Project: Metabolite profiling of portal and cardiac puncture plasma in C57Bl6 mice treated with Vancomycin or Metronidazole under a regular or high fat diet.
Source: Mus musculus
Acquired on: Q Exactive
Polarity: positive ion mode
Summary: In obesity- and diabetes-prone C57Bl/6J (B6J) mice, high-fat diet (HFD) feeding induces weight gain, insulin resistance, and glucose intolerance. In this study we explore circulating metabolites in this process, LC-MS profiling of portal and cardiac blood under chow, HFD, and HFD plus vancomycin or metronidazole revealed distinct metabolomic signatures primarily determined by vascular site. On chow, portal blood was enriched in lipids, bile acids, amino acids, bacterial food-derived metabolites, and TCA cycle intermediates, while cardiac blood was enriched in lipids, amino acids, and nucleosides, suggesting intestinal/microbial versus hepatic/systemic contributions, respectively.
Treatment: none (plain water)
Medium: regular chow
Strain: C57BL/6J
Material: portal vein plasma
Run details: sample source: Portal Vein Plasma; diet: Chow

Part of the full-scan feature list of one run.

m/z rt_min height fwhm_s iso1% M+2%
173.200 7.05 2.6e5 22 11 -
214.140 7.05 2.2e5 3 - -
132.112 7.05 1.8e5 2 - -
116.081 7.06 9.4e5 2 4 -
160.107 7.06 7.2e5 2 7 -
146.979 7.06 1.9e5 6 - -
192.158 7.06 1.6e6 4 11 -
132.094 7.06 2.0e5 4 - -
780.544 7.07 2.4e5 5 57 -
130.086 7.07 2.6e6 3 - -
237.085 7.08 3.7e5 4 17 -
244.051 7.08 2.3e5 5 - -
482.216 7.08 2.2e5 3 19 -
133.098 7.09 3.5e5 4 - -
312.038 7.09 3.2e5 5 - -
397.127 7.09 2.3e5 4 - -
87.099 7.10 9.0e5 3 - -
329.140 7.10 4.2e5 4 - -
173.127 7.10 2.5e5 3 - -
118.097 7.11 2.4e5 4 - -
116.143 7.12 1.9e5 4 - -
150.057 7.13 1.6e6 1 - -
140.999 7.14 2.9e5 20 - -
166.052 7.14 8.2e5 1 - -
652.406 7.15 7.7e5 4 30 8
783.630 7.15 5.6e5 4 56 -
172.059 7.15 2.4e5 5 - -
799.661 7.15 1.0e6 6 - -
104.052 7.16 8.4e5 2 - -
114.091 7.16 4.4e5 3 - -
189.086 7.17 1.4e6 4 8 -
377.230 7.17 1.0e6 4 37 -
736.426 7.17 6.1e5 4 43 12
211.068 7.17 4.0e5 5 - -
194.021 7.17 1.0e6 4 - -
104.052 7.18 1.0e6 2 5 6
170.024 7.18 4.2e5 5 - -
368.717 7.18 2.6e5 4 23 -
302.194 7.18 3.2e5 4 - -
758.615 7.18 2.7e5 4 - -
344.226 7.18 2.4e5 4 17 -
771.630 7.18 2.3e5 4 48 -
166.052 7.19 1.1e6 4 - -
176.065 7.19 1.5e6 1 - -
757.614 7.19 5.7e5 4 - -
774.649 7.19 3.2e5 5 30 -
188.034 7.20 2.4e5 5 - -
273.088 7.20 2.3e5 3 - -
759.629 7.21 8.8e5 5 50 -
773.645 7.21 7.3e5 5 - -
192.158 7.21 5.4e5 4 - -
314.178 7.21 3.2e5 5 14 -
329.140 7.22 3.9e5 3 15 -
312.038 7.22 2.6e5 4 - -
244.051 7.23 2.3e5 3 - -
123.091 7.23 4.4e5 3 - -
729.584 7.24 8.0e5 5 47 -
260.122 7.24 6.2e5 3 9 -
731.599 7.24 1.8e6 4 46 12
753.580 7.26 3.0e5 3 - -
364.103 7.26 2.2e5 6 13 -
116.106 7.27 1.4e6 1 - -
165.112 7.27 2.2e5 21 - -
78.171 7.27 2.0e5 1 - -
214.084 7.27 1.9e5 7 - -
102.127 7.28 2.5e6 2 - -
114.091 7.28 1.4e6 6 - -
123.091 7.28 1.1e6 3 9 -
717.583 7.29 2.3e5 4 - -
102.127 7.29 2.5e6 1 - -
86.096 7.29 1.7e6 2 - -
90.976 7.29 5.1e5 4 - -
78.284 7.29 2.3e5 2 - -
245.220 7.30 2.8e5 3 13 -
114.091 7.30 1.7e6 3 7 -
184.072 7.30 4.6e5 14 6 -
236.163 7.30 2.5e5 4 13 -
86.096 7.31 1.0e6 2 - -
78.173 7.31 6.1e5 4 - -
78.171 7.31 4.3e5 4 - -
78.284 7.31 2.5e5 2 - -
719.563 7.31 2.5e5 4 45 -
130.108 7.31 2.8e5 7 - -
357.233 7.32 4.3e5 4 38 -
98.096 7.32 3.8e5 2 - -
696.431 7.32 3.3e5 3 35 11
689.552 7.33 8.9e5 4 42 12
780.451 7.33 2.4e5 4 40 -
120.101 7.33 2.0e5 5 7 19
399.243 7.33 1.2e6 4 36 -
90.976 7.34 2.7e6 1 - -
98.096 7.34 4.0e5 2 8 -
146.092 7.34 2.6e5 3 - -
358.204 7.35 2.8e5 2 - -
401.721 7.35 2.8e5 3 35 -
178.992 7.35 1.9e5 3 - -
725.550 7.36 2.8e6 2 44 10
363.159 7.36 2.2e5 2 16 -
785.406 7.36 2.0e5 3 41 18
723.534 7.36 1.0e6 2 44 -
793.536 7.36 4.8e5 5 43 12
711.534 7.36 6.9e5 2 38 9
697.518 7.37 3.9e5 2 37 -
209.084 7.37 6.7e5 3 14 -
210.132 7.37 6.6e5 4 12 -
122.080 7.37 5.3e5 2 - -
780.545 7.37 1.9e5 4 - -
85.648 7.38 1.8e5 1 - -
737.352 7.39 6.8e5 4 45 -
669.366 7.39 4.3e5 6 - -
70.539 7.39 2.2e5 6 - -
159.966 7.40 1.7e6 7 - -
78.094 7.40 3.4e5 6 - -
199.989 7.40 2.8e5 2 - -
403.051 7.40 2.7e5 3 - -
85.648 7.40 2.7e5 5 - -
736.850 7.40 2.3e6 6 13 -
91.979 7.40 1.4e6 7 - -
105.042 7.40 6.1e5 6 - -
600.878 7.40 5.3e5 4 - -
92.980 7.40 5.2e5 7 - -
70.540 7.40 4.3e5 6 - -
185.114 7.40 4.2e5 8 - -
160.967 7.41 8.3e5 6 - -
668.864 7.41 1.7e6 5 - -
236.070 7.41 1.6e6 6 - -
277.096 7.41 2.7e5 4 - -
304.057 7.41 2.4e5 6 - -
202.179 7.41 7.1e5 3 - -
771.345 7.41 6.6e5 4 - -
703.358 7.41 4.7e5 5 - -
188.088 7.42 1.5e6 4 - -
135.002 7.42 8.6e5 7 - -
635.372 7.42 2.7e5 5 - -
226.941 7.43 2.0e6 6 - -
132.002 7.43 1.7e6 7 - -
500.902 7.43 7.5e5 6 - -
166.106 7.43 5.5e5 3 - -
101.003 7.43 3.9e5 2 - -
362.900 7.43 3.3e5 6 - -
226.931 7.43 6.0e5 6 - -
270.975 7.43 3.7e5 6 - -
296.941 7.44 4.2e5 6 - -
237.073 7.45 2.2e5 6 - -
157.083 7.45 2.2e5 4 - -
669.866 7.45 2.2e5 3 - -
146.091 7.45 7.9e5 3 - -
630.441 7.45 4.6e5 6 42 -
226.968 7.46 2.1e5 1 - -
164.067 7.46 2.0e5 2 - -
104.106 7.47 1.2e6 3 - -
173.077 7.47 7.2e5 5 - -
608.460 7.47 2.1e5 3 - -
407.186 7.47 2.1e5 2 - -
343.067 7.47 2.0e5 2 - -
299.104 7.48 5.3e5 2 19 -
451.211 7.48 1.8e5 2 - -
217.103 7.48 5.9e5 11 10 -
262.066 7.48 4.8e5 3 - -
261.129 7.48 2.7e5 5 - -
628.426 7.48 2.2e5 2 38 -
780.544 7.48 2.1e5 3 50 -
118.122 7.49 3.4e5 3 - -
168.037 7.49 2.0e5 3 - -
102.127 7.49 2.7e6 3 - -
140.999 7.49 2.5e5 4 - -
145.107 7.50 1.2e6 3 10 -
126.136 7.50 5.3e5 1 - -
242.924 7.50 2.3e5 4 - -
162.075 7.50 2.2e5 5 - -
268.960 7.50 2.1e5 4 - -
132.101 7.51 1.0e6 1 - -
226.073 7.51 4.9e5 2 11 -
248.054 7.51 3.0e5 3 - -
569.970 7.51 2.2e5 3 - -
423.734 7.51 2.1e5 4 39 -
433.997 7.52 7.4e5 2 10 -
501.984 7.52 5.3e5 2 10 -
132.101 7.52 9.8e5 3 - -
261.142 7.52 7.7e5 3 12 -
366.009 7.52 7.7e5 3 11 -
379.246 7.52 5.0e5 4 37 -
178.992 7.52 4.0e5 9 - -
283.124 7.52 3.4e5 3 17 -
606.445 7.52 2.7e5 4 - -
200.974 7.52 2.4e5 7 - -
142.085 7.52 1.9e5 6 - -
230.036 7.53 1.9e6 3 8 -
369.095 7.53 1.5e6 3 12 -
421.256 7.53 9.4e5 4 39 -
437.083 7.53 3.6e5 3 12 -
573.056 7.53 2.0e5 3 10 -
740.457 7.53 2.0e5 3 60 -
119.089 7.53 2.9e6 1 - -
301.109 7.53 1.2e6 3 13 -
222.147 7.53 3.7e5 3 18 -
758.562 7.53 3.5e5 7 46 -
505.070 7.53 2.8e5 3 20 -
580.429 7.53 9.6e5 3 38 6
602.411 7.53 5.4e5 3 33 -
440.169 7.53 4.1e5 2 20 -
295.126 7.53 1.8e5 3 30 -
127.139 7.54 1.0e6 2 - -
100.075 7.54 2.0e5 8 - -
130.085 7.54 1.6e6 2 - -
377.146 7.54 5.8e5 3 13 -
309.159 7.54 5.6e5 3 11 -
141.065 7.55 1.2e6 3 6 -
306.073 7.55 7.5e5 4 7 -
174.123 7.55 4.0e5 3 6 -
448.219 7.55 2.3e5 3 - -
786.593 7.55 2.0e5 7 47 -
238.086 7.56 4.7e5 3 6 -
148.096 7.56 1.4e6 6 - -
125.129 7.56 5.8e5 3 - -
572.366 7.56 3.3e5 3 29 -
600.396 7.57 1.8e5 3 40 -
658.304 7.58 5.4e5 3 42 12
143.153 7.58 4.8e5 14 - -
578.414 7.58 3.4e5 4 - -
238.965 7.58 2.4e5 4 - -
606.291 7.58 4.6e5 2 34 -
470.157 7.58 2.2e5 2 22 -
195.002 7.59 1.0e6 4 - -
402.169 7.59 7.4e5 3 16 -
571.356 7.59 3.0e5 4 - -
146.117 7.59 2.1e5 8 - -
173.020 7.59 2.2e6 4 - -
118.122 7.59 1.4e6 3 7 -
216.983 7.59 7.7e5 4 - -
574.380 7.59 5.7e5 5 - -
98.984 7.59 3.7e5 4 - -
300.902 7.59 2.0e5 4 - -
570.350 7.60 1.1e6 4 - -
124.937 7.60 4.1e5 5 - -
260.184 7.61 1.8e6 3 15 1
232.916 7.61 6.4e5 5 - -
548.369 7.61 5.6e5 3 26 -
239.147 7.61 1.9e5 9 - -
245.074 7.61 4.9e5 16 - -
262.905 7.61 8.4e5 3 - -
284.886 7.61 3.1e5 4 - -
88.111 7.61 2.4e5 3 - -
144.981 7.61 2.0e5 8 - -
382.863 7.61 1.9e5 3 - -
183.974 7.62 2.2e5 5 - -
279.132 7.62 2.2e5 3 7 -
130.122 7.62 7.1e5 4 11 -
195.122 7.62 4.7e5 11 9 -
145.169 7.62 2.1e5 13 - -
575.383 7.62 2.1e5 5 - -
140.999 7.63 2.9e5 20 - -
151.096 7.63 2.7e5 11 - -
566.317 7.64 2.0e6 3 32 -
116.106 7.64 1.9e5 5 - -
396.161 7.65 3.4e5 2 12 -
100.111 7.65 1.9e5 15 - -
162.075 7.65 2.4e6 3 8 -
104.106 7.65 2.1e6 1 - -
139.122 7.65 2.8e5 11 - -
560.364 7.65 2.6e5 2 28 -
144.065 7.65 2.3e5 4 - -
122.924 7.65 1.0e6 1 - -
128.106 7.65 5.3e5 4 8 -
572.365 7.65 3.2e5 2 31 -
590.355 7.65 2.7e5 2 35 -
248.889 7.65 2.6e5 2 - -
106.086 7.65 1.9e5 4 - -
538.384 7.66 1.9e6 3 28 6
550.384 7.66 1.7e6 3 31 -
180.903 7.66 1.2e6 2 - -
242.924 7.66 5.7e5 2 - -
106.950 7.66 5.6e5 1 - -
443.269 7.66 4.4e5 3 59 -
401.259 7.66 3.6e5 3 44 -
612.319 7.66 1.9e5 2 43 -
174.895 7.66 1.7e6 1 - -
158.921 7.66 1.6e6 2 - -
189.051 7.66 3.6e5 4 - -
264.863 7.66 3.4e5 2 - -
628.294 7.66 2.6e5 2 37 -
124.922 7.67 1.9e6 1 - -
348.824 7.67 2.4e5 1 - -
480.342 7.67 2.4e5 3 29 -
196.877 7.67 1.8e6 2 - -
258.897 7.67 1.4e6 2 - -
198.875 7.67 2.4e5 2 - -
260.896 7.67 2.2e5 3 - -
123.927 7.67 2.0e5 1 - -
576.338 7.68 6.5e5 3 34 9
280.837 7.68 5.1e5 2 - -
176.893 7.68 4.5e5 4 - -
644.268 7.68 4.0e5 2 - -
342.858 7.68 3.7e5 2 - -
233.077 7.68 3.6e5 5 - -
364.798 7.68 3.5e5 2 - -
277.103 7.68 2.0e5 4 - -
588.338 7.68 6.0e5 3 27 -
453.734 7.68 2.9e5 4 - -
214.849 7.69 7.2e5 4 - -
580.276 7.69 4.3e5 3 34 -
426.819 7.69 4.0e5 3 - -
448.759 7.69 1.9e5 3 - -
190.911 7.69 2.7e6 6 3 16
464.199 7.69 3.4e5 3 44 -
510.780 7.69 2.8e5 3 - -
298.809 7.69 2.4e5 4 - -
442.793 7.69 1.4e6 4 7 39
252.044 7.69 9.4e5 5 15 9
464.733 7.69 2.5e5 3 - -
382.769 7.69 2.0e5 3 - -
374.806 7.70 2.1e6 3 - -
358.832 7.70 1.7e6 4 - -
526.754 7.70 1.2e6 3 10 40
294.841 7.70 7.9e5 3 - -
694.673 7.70 3.9e5 3 - -
712.645 7.70 3.8e5 2 - -
546.724 7.70 3.4e5 3 - -
548.694 7.70 2.3e5 2 - -
542.728 7.70 2.8e6 3 8 53
626.687 7.70 8.6e5 2 - -
376.804 7.70 8.5e5 3 - -
296.811 7.70 7.1e5 4 - -
710.647 7.70 5.7e5 2 - -
610.713 7.70 5.6e5 3 - -
380.771 7.70 5.6e5 3 - -
628.686 7.70 4.9e5 2 9 25
462.763 7.70 3.1e5 2 - -
778.634 7.70 3.0e5 3 - -
612.712 7.70 2.5e5 3 - -
166.950 7.70 2.0e5 4 - -
690.250 7.71 4.6e5 3 45 14
126.920 7.71 4.4e5 3 - -
360.830 7.71 4.2e5 4 - -
210.881 7.71 4.0e5 3 - -
79.989 7.71 3.2e5 5 - -
794.608 7.71 3.1e5 2 - -
586.324 7.71 2.6e5 4 - -
696.672 7.71 2.4e5 3 - -
796.606 7.71 2.2e5 2 - -
642.251 7.71 1.9e6 4 30 11
730.243 7.72 1.2e6 3 29 26
560.289 7.72 8.7e5 2 40 -
105.110 7.72 1.5e6 6 - -
726.212 7.72 5.9e5 3 - -
548.369 7.72 4.4e5 4 - -
630.309 7.73 6.6e5 5 36 16
714.269 7.73 3.0e5 3 - -
210.939 7.73 2.0e5 3 - -
565.324 7.73 8.7e5 5 - -
618.252 7.73 8.4e5 4 28 -
363.897 7.73 7.6e5 3 - -
702.212 7.73 2.1e5 3 - -
130.085 7.74 4.9e5 2 - -
506.356 7.74 1.9e5 2 - -
279.936 7.74 9.2e5 3 - -
130.122 7.74 9.0e5 6 - -
347.923 7.74 5.3e5 3 - -
447.858 7.74 2.8e5 2 - -
281.935 7.74 2.2e5 2 - -
365.895 7.74 2.2e5 3 - -
184.072 7.75 4.2e5 6 - -
329.913 7.75 2.7e5 3 - -
719.334 7.75 2.2e5 2 - -
556.276 7.75 2.1e5 4 28 -
431.884 7.75 1.8e5 3 - -
102.054 7.75 1.5e6 2 6 -
584.309 7.75 1.4e6 4 34 -
86.096 7.75 1.2e6 7 - -
261.926 7.75 8.4e5 3 5 26
74.060 7.75 7.3e5 2 - -
666.252 7.75 5.1e5 4 45 -
345.887 7.75 4.4e5 2 - -
247.127 7.75 3.8e5 4 - -
223.971 7.76 2.1e6 3 6 14
644.268 7.76 1.0e6 3 30 -
650.277 7.76 2.5e5 3 - -
728.228 7.76 2.2e5 2 - -
130.049 7.76 2.0e6 2 6 -
180.002 7.76 1.8e6 3 3 7
207.997 7.76 8.1e5 3 - -
130.086 7.76 7.6e5 5 - -
245.952 7.76 5.2e5 3 - -
263.963 7.76 3.1e5 3 - -
331.949 7.76 2.0e5 3 - -
102.127 7.77 2.2e6 5 - -
566.317 7.77 8.3e5 3 32 -
104.070 7.77 5.3e5 4 - -
84.044 7.77 3.2e5 3 - -
712.253 7.77 2.3e5 2 - -
130.586 7.77 2.0e5 2 - -
548.308 7.78 1.5e6 3 31 9
164.028 7.78 3.5e5 3 - -
192.023 7.78 2.0e5 3 - -
580.276 7.78 7.0e5 3 34 -
628.294 7.78 5.8e5 3 44 -
126.136 7.78 2.5e5 5 - -
180.903 7.78 1.8e5 2 - -
106.049 7.79 1.1e6 1 - -
202.117 7.79 4.4e5 4 - -
